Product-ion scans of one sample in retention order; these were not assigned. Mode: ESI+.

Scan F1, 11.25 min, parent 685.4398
```
615.4955 : 91.7
616.4995 : 28.8
617.5036 : 8.0
682.4761 : 3.5
682.5533 : 4.9
683.3739 : 3.7
683.4391 : 5.6
683.5945 : 8.5
685.4366 : 100.0
```

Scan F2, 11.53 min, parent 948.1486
```
307.2664 : 9.2
309.2796 : 14.9
310.2852 : 5.5
945.1491 : 3.1
948.1537 : 100.0
```

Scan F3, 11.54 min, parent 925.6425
```
307.2606 : 8.7
309.2794 : 20.9
310.2819 : 4.7
311.2820 : 5.5
869.8999 : 6.9
870.9077 : 5.0
923.6615 : 9.3
925.6392 : 100.0
```

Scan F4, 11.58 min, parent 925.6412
```
307.2671 : 3.4
309.2804 : 10.6
310.2808 : 3.7
922.6330 : 2.7
923.1622 : 3.6
923.6649 : 2.7
925.6415 : 100.0
```

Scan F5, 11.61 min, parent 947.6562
```
307.2577 : 3.2
309.2793 : 18.8
944.6625 : 4.3
947.6557 : 100.0
```

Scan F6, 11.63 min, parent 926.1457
```
307.2658 : 5.1
309.2790 : 14.0
926.1403 : 100.0
```

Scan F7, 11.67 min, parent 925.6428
```
307.2654 : 5.2
309.2789 : 6.7
310.2831 : 4.2
355.0688 : 5.3
925.6421 : 100.0
```

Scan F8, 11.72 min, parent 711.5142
```
193.0795 : 3.2
643.5256 : 100.0
644.5292 : 55.8
645.5298 : 7.6
708.5804 : 17.4
709.1652 : 3.2
709.4031 : 3.6
709.5734 : 3.1
709.6168 : 3.1
```

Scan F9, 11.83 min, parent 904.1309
```
308.2613 : 2.5
309.2773 : 9.7
311.2813 : 2.5
904.1290 : 100.0
```

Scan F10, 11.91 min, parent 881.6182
```
247.1697 : 2.4
307.2651 : 4.5
309.2774 : 5.5
451.2335 : 2.3
643.5266 : 2.4
881.6143 : 100.0
```

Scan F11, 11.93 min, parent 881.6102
```
307.2623 : 7.7
309.2763 : 6.1
846.6010 : 2.2
847.5918 : 2.4
879.6255 : 2.1
881.6141 : 100.0
```

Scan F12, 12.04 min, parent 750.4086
```
709.3812 : 100.0
710.3845 : 49.6
711.3821 : 55.1
712.3834 : 19.2
713.3850 : 4.0
```

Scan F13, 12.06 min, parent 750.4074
```
709.3808 : 100.0
710.3844 : 49.4
711.3809 : 55.0
712.3831 : 20.8
713.3855 : 3.1
```

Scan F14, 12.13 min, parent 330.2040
```
83.0620 : 10.9
107.0605 : 4.8
124.0867 : 77.7
125.0711 : 8.3
125.0894 : 4.5
148.0868 : 34.4
149.0858 : 5.7
165.1138 : 100.0
166.0987 : 20.5
189.1121 : 6.2
206.1408 : 4.3
207.1248 : 32.5
230.1414 : 17.0
231.1258 : 7.4
```

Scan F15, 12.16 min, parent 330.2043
```
83.0608 : 9.9
91.0556 : 9.6
107.0604 : 6.6
124.0869 : 68.0
125.0719 : 4.8
148.0867 : 51.0
165.1134 : 100.0
166.0993 : 13.1
166.1151 : 16.2
207.1242 : 24.7
216.8725 : 4.8
218.8699 : 7.1
230.1405 : 14.6
231.1219 : 5.3
```

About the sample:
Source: Homo sapiens
MS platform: maXis
Material: saliva
Time: time point 4
Extract: methanol
Study: SEED - Saliva Metabolomics
Repository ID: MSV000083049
